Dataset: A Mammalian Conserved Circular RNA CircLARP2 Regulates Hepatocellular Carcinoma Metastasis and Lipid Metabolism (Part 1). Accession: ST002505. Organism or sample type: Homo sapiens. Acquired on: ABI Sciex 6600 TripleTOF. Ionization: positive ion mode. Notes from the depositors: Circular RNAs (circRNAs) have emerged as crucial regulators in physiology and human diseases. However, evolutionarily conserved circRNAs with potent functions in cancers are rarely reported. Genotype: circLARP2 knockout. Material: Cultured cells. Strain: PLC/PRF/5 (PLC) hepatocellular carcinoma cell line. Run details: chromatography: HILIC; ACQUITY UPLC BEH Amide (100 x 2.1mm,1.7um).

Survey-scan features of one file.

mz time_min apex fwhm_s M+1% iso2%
475.296 0.40 4.7e4 3 25 5
647.459 0.45 5.7e4 4 43 10
663.451 0.46 4.5e6 3 42 8
219.174 0.46 1.7e6 3 13 1
607.391 0.46 5.4e5 3 36 7
801.549 0.46 1.6e5 3 46 13
551.324 0.46 8.4e4 3 34 8
536.162 0.46 7.6e4 3 50 34
463.444 0.46 6.0e4 3 32 -
680.476 0.46 4.9e4 3 46 12
586.434 0.46 4.2e4 3 20 -
610.179 0.46 3.7e4 3 58 39
684.199 0.46 3.6e4 3 64 48
708.505 0.46 2.9e4 3 59 15
495.260 0.46 2.1e4 3 - -
445.119 0.46 2.0e4 3 - -
473.315 0.48 1.5e5 3 37 -
637.303 0.48 1.2e5 3 34 -
391.281 0.48 8.5e4 3 28 -
149.022 0.49 2.1e5 4 8 -
205.084 0.49 1.2e5 3 13 -
358.975 0.49 8.2e4 3 15 -
279.156 0.49 7.3e4 3 - -
167.069 0.49 5.7e4 2 - -
195.101 0.49 5.5e4 2 - -
512.501 0.50 8.0e4 3 - -
540.532 0.50 6.4e4 3 37 -
568.563 0.50 3.1e4 3 36 -
338.341 0.51 4.4e6 3 20 2
376.260 0.51 1.6e6 3 21 3
226.179 0.51 3.5e5 3 15 -
398.240 0.51 1.5e5 3 26 -
321.314 0.51 1.2e5 3 29 -
394.288 0.51 8.3e4 2 - -
421.316 0.51 8.0e4 3 31 6
173.132 0.51 7.4e4 3 - -
193.158 0.51 6.8e4 3 - -
211.168 0.51 6.8e4 3 - -
191.140 0.51 5.9e4 4 - -
175.146 0.51 4.8e4 4 17 -
408.306 0.51 3.0e4 3 - -
312.323 0.51 2.9e4 4 - -
245.192 0.51 2.9e4 3 - -
303.303 0.51 2.3e4 3 - -
414.212 0.51 2.2e4 3 - -
368.316 0.51 2.0e4 3 - -
282.279 0.52 2.9e6 3 16 -
228.195 0.52 4.2e5 3 17 -
280.263 0.52 3.5e5 5 18 -
485.286 0.52 2.6e5 3 35 7
284.293 0.52 2.2e5 3 - -
359.313 0.52 2.1e5 3 24 3
310.309 0.52 1.0e5 3 21 -
352.319 0.52 9.9e4 3 17 -
265.252 0.52 8.9e4 5 25 -
354.334 0.52 8.0e4 3 - -
209.152 0.52 7.3e4 4 - -
198.185 0.52 5.1e4 3 20 -
507.272 0.52 4.2e4 3 31 -
133.101 0.52 3.3e4 3 - -
502.311 0.52 3.2e4 3 - -
245.224 0.52 3.0e4 4 - -
81.069 0.52 2.6e4 3 - -
170.117 0.52 2.6e4 3 - -
181.159 0.52 2.6e4 3 - -
685.432 0.52 2.6e4 7 48 16
250.176 0.52 2.5e4 3 - -
171.100 0.52 2.2e4 3 - -
254.211 0.52 2.0e4 4 - -
341.305 0.53 1.1e6 3 20 3
256.263 0.53 2.6e5 3 20 -
217.107 0.53 1.4e5 6 15 -
267.267 0.53 1.2e5 3 - -
331.285 0.53 1.1e5 4 23 -
239.236 0.53 6.2e4 2 - -
263.235 0.53 5.5e4 6 21 -
155.105 0.53 4.5e4 3 - -
319.299 0.53 4.5e4 4 - -
172.130 0.53 4.5e4 3 - -
109.100 0.53 4.1e4 4 - -
247.242 0.53 2.8e4 4 - -
334.309 0.53 2.5e4 4 - -
350.305 0.53 2.2e4 5 - -
313.273 0.54 6.6e5 3 21 2
336.323 0.54 2.2e5 3 23 -
296.257 0.54 1.1e5 3 - -
217.105 0.54 7.4e4 5 - -
328.321 0.54 5.3e4 3 - -
200.201 0.54 2.4e4 4 - -
355.064 0.56 3.0e5 3 21 -
272.258 0.56 2.9e5 2 17 -
300.289 0.56 1.0e5 3 23 -
254.248 0.56 6.5e4 4 - -
278.247 0.56 5.0e4 4 - -
294.242 0.56 4.2e4 3 - -
357.293 0.56 3.5e4 4 - -
258.243 0.56 3.0e4 3 - -
455.331 0.57 4.4e4 2 - -
180.101 0.57 4.2e4 3 - -
219.113 0.57 4.2e4 3 - -
251.185 0.57 4.0e4 3 - -
288.252 0.57 3.6e4 2 - -
570.454 0.57 3.0e4 2 - -
526.428 0.57 2.7e4 2 - -
242.213 0.57 2.0e4 6 - -
512.416 0.57 2.0e4 4 - -
435.390 0.58 2.4e4 4 - -
325.245 0.58 2.2e4 2 - -
237.167 0.58 2.2e4 4 - -
760.584 0.59 7.2e5 3 42 8
758.567 0.59 2.7e5 3 41 -
786.599 0.59 2.4e5 3 43 13
782.565 0.59 5.2e4 3 - -
784.582 0.59 4.8e4 3 47 -
744.584 0.59 3.5e4 3 42 -
718.568 0.59 3.4e4 3 37 -
184.072 0.59 2.8e4 5 - -
792.587 0.59 2.5e4 3 - -
772.582 0.59 2.4e4 3 46 -
747.574 0.59 2.3e4 3 - -
716.553 0.59 2.2e4 4 - -
780.547 0.59 2.0e4 3 46 -
732.553 0.60 5.3e5 3 37 8
730.534 0.60 4.4e4 3 - -
704.522 0.60 3.7e4 4 39 -
706.536 0.60 3.6e4 3 42 -
358.368 0.62 3.3e5 3 14 -
356.350 0.62 1.4e5 3 23 -
290.268 0.62 1.1e5 3 - -
374.361 0.62 3.2e4 5 - -
485.502 0.62 2.3e4 3 - -
302.305 0.63 1.5e6 3 12 -
330.336 0.63 1.1e6 3 16 2
316.319 0.63 6.1e4 3 17 -
346.330 0.63 5.7e4 3 20 -
367.132 0.64 7.9e4 4 19 6
362.327 0.64 5.7e4 4 23 -
288.287 0.64 3.2e4 5 14 -
274.274 0.65 3.4e6 3 14 -
318.298 0.65 2.2e5 3 21 4
284.330 0.65 3.1e4 3 21 -
701.556 0.65 2.0e4 4 59 -
703.570 0.66 9.8e4 3 47 13
355.062 0.69 6.8e4 19 - -
219.173 0.69 4.1e4 9 19 -
246.242 0.72 1.4e5 8 17 2
114.090 0.77 7.8e4 12 7 -
134.080 0.84 8.1e4 7 7 -
116.070 0.84 6.0e4 7 6 -
79.020 0.91 1.1e5 7 3 5
243.086 1.00 2.5e4 10 23 -
195.121 1.00 2.3e4 12 - -
123.054 1.01 2.3e6 7 6 -
80.049 1.02 7.4e4 8 7 -
201.159 1.08 2.0e4 10 14 -
358.367 1.09 1.8e5 5 21 3
356.351 1.09 7.1e4 6 23 -
120.064 1.12 3.4e4 11 - -
239.148 1.13 1.1e5 13 12 2
330.336 1.14 7.4e5 5 16 2
355.062 1.14 1.1e5 43 - -
316.319 1.17 3.8e4 7 35 -
302.305 1.20 9.6e5 6 18 2
283.174 1.22 1.5e5 16 - -
356.064 1.22 2.6e4 27 - -
288.291 1.23 2.0e4 8 23 -
300.200 1.24 4.6e4 16 17 -
346.330 1.24 2.5e4 14 - -
130.085 1.25 5.2e4 12 - -
284.177 1.25 2.4e4 13 17 -
274.274 1.28 2.8e6 7 15 2
232.169 1.29 2.4e4 128 - -
318.299 1.33 1.6e5 7 21 3
362.325 1.37 2.4e4 8 24 -
246.242 1.39 4.4e5 7 14 1
344.226 1.39 9.4e4 16 16 3
327.201 1.40 8.5e4 17 15 3
356.066 1.44 2.3e4 24 - -
150.054 1.48 3.1e4 16 - -
219.214 1.49 2.2e4 18 - -
388.253 1.52 7.9e4 15 16 3
371.226 1.52 2.9e4 19 19 5
218.211 1.57 1.7e5 15 - -
262.237 1.63 7.7e4 17 16 2
61.039 1.64 2.0e4 10 - -
298.097 1.66 4.1e5 15 11 4
290.269 1.66 1.2e5 11 16 2
432.279 1.66 4.5e4 17 20 4
136.061 1.66 4.0e4 15 - -
134.059 1.72 3.6e4 30 - -
476.305 1.80 3.0e4 12 22 5
170.081 1.83 2.4e5 29 7 -
282.279 1.86 2.7e4 7 19 -
152.069 1.89 1.2e5 30 - -
202.179 1.90 4.9e4 9 11 1
226.179 1.94 2.6e4 12 15 -
520.331 1.94 2.0e4 11 23 -
284.330 1.99 2.1e4 4 22 -
167.092 2.13 6.9e4 10 7 1
234.185 2.18 5.4e4 6 16 1
